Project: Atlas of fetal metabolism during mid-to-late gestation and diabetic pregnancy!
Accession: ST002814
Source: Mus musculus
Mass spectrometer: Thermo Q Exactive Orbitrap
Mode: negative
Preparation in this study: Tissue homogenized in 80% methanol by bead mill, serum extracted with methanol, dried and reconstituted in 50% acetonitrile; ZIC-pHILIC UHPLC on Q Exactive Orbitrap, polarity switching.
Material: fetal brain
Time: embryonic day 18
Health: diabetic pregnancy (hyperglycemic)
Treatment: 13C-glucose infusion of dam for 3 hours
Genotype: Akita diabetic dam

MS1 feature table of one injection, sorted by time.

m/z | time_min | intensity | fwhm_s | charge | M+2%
277.058 | 7.31 | 2.0e5 | 42 | - | -
143.034 | 7.31 | 1.8e5 | 42 | - | -
167.996 | 7.31 | 1.8e5 | 21 | - | -
886.203 | 7.31 | 1.7e5 | 21 | - | -
749.080 | 7.31 | 1.7e5 | 27 | - | -
313.135 | 7.31 | 1.7e5 | 21 | - | -
880.149 | 7.31 | 1.6e5 | 21 | - | -
181.062 | 7.31 | 1.3e5 | 39 | - | -
123.047 | 7.31 | 1.3e5 | 36 | - | -
102.026 | 7.31 | 1.2e5 | 36 | - | -
106.979 | 7.31 | 1.2e5 | 21 | - | -
114.026 | 7.31 | 1.2e5 | 42 | - | -
76.969 | 7.31 | 1.1e5 | 586 | - | -
767.243 | 7.31 | 1.1e5 | 12 | - | -
169.007 | 7.31 | 1.0e5 | 24 | - | -
892.257 | 7.31 | 9.8e4 | 15 | - | -
133.051 | 7.31 | 9.7e4 | 215 | - | -
81.951 | 7.31 | 9.0e4 | 24 | - | -
249.076 | 7.31 | 8.0e4 | 15 | - | -
89.036 | 7.31 | 7.9e4 | 18 | - | -
207.989 | 7.31 | 7.5e4 | 30 | - | -
253.013 | 7.31 | 6.4e4 | 15 | - | -
359.150 | 7.31 | 5.7e4 | 15 | - | -
283.113 | 7.31 | 5.3e4 | 36 | - | -
103.030 | 7.31 | 5.2e4 | 30 | - | -
362.077 | 7.36 | 2.4e5 | 15 | - | -
180.058 | 7.36 | 2.2e5 | 39 | - | -
145.040 | 7.36 | 2.2e5 | 21 | - | -
325.125 | 7.36 | 2.2e5 | 24 | 1 | 27
337.088 | 7.36 | 1.6e5 | 30 | - | -
276.131 | 7.36 | 1.6e5 | 18 | - | -
105.036 | 7.36 | 1.5e5 | 36 | - | -
182.065 | 7.36 | 1.4e5 | 36 | - | -
74.022 | 7.36 | 1.3e5 | 33 | - | -
366.083 | 7.36 | 1.3e5 | 12 | - | -
149.985 | 7.36 | 9.9e4 | 18 | - | -
115.030 | 7.36 | 9.3e4 | 33 | - | -
432.128 | 7.36 | 7.4e4 | 21 | - | -
478.109 | 7.36 | 7.2e4 | 18 | - | -
93.971 | 7.36 | 7.2e4 | 18 | - | -
334.044 | 7.36 | 6.9e4 | 36 | - | -
118.040 | 7.42 | 2.1e5 | 39 | - | -
793.169 | 7.42 | 1.4e5 | 21 | - | -
556.122 | 7.42 | 1.1e5 | 12 | - | -
130.076 | 7.42 | 1.0e5 | 24 | - | -
98.006 | 7.42 | 9.0e4 | 21 | - | -
254.033 | 7.42 | 6.8e4 | 39 | - | -
272.082 | 7.42 | 5.1e4 | 18 | - | -
166.021 | 7.42 | 4.6e4 | 190 | - | -
102.018 | 7.47 | 2.5e5 | 30 | - | -
335.094 | 7.47 | 2.3e5 | 30 | - | -
299.031 | 7.47 | 1.8e5 | 24 | - | -
425.053 | 7.47 | 1.8e5 | 18 | - | -
596.084 | 7.47 | 1.5e5 | 18 | - | -
175.007 | 7.47 | 1.4e5 | 15 | - | -
175.009 | 7.47 | 1.3e5 | 32 | - | -
167.064 | 7.47 | 1.2e5 | 39 | - | -
319.078 | 7.47 | 1.2e5 | 27 | - | -
125.034 | 7.47 | 1.1e5 | 24 | - | -
292.058 | 7.47 | 1.1e5 | 21 | - | -
550.067 | 7.47 | 1.1e5 | 21 | - | -
912.128 | 7.47 | 1.1e5 | 15 | - | -
382.062 | 7.47 | 1.0e5 | 24 | - | -
331.145 | 7.47 | 9.1e4 | 24 | - | -
124.031 | 7.47 | 7.2e4 | 30 | - | -
130.013 | 7.47 | 7.0e4 | 60 | - | -
109.039 | 7.47 | 6.6e4 | 24 | - | -
128.001 | 7.47 | 5.7e4 | 18 | - | -
197.974 | 7.47 | 5.2e4 | 24 | - | -
116.034 | 7.47 | 5.1e4 | 36 | - | -
91.243 | 7.47 | 4.7e4 | 18 | - | -
349.040 | 7.52 | 2.3e5 | 30 | - | -
99.007 | 7.52 | 2.3e5 | 39 | - | -
112.987 | 7.52 | 2.1e5 | 24 | - | -
149.074 | 7.52 | 1.8e5 | 24 | - | -
121.039 | 7.52 | 1.5e5 | 27 | - | -
249.061 | 7.52 | 1.2e5 | 27 | - | -
182.935 | 7.52 | 1.2e5 | 69 | - | -
73.568 | 7.52 | 1.0e5 | 18 | - | -
376.100 | 7.52 | 8.8e4 | 21 | - | -
350.983 | 7.52 | 8.4e4 | 21 | - | -
83.012 | 7.52 | 8.0e4 | 72 | - | -
173.990 | 7.52 | 7.2e4 | 30 | - | -
766.106 | 7.52 | 7.1e4 | 21 | - | -
135.944 | 7.52 | 5.4e4 | 15 | - | -
163.060 | 7.52 | 5.3e4 | 18 | - | -
184.932 | 7.52 | 5.0e4 | 21 | - | -
72.016 | 7.52 | 5.0e4 | 33 | - | -
522.086 | 7.57 | 2.1e5 | 18 | - | -
382.549 | 7.57 | 1.7e5 | 18 | - | -
167.042 | 7.57 | 1.4e5 | 24 | - | -
188.103 | 7.57 | 1.3e5 | 24 | - | -
365.135 | 7.57 | 1.3e5 | 21 | - | -
369.056 | 7.57 | 9.8e4 | 30 | - | -
808.169 | 7.57 | 9.6e4 | 12 | - | -
874.093 | 7.57 | 6.9e4 | 27 | - | -
201.020 | 7.57 | 6.5e4 | 24 | - | -
341.050 | 7.57 | 6.2e4 | 15 | - | -
236.077 | 7.57 | 4.3e4 | 15 | - | -
195.020 | 7.57 | 3.7e4 | 18 | - | -
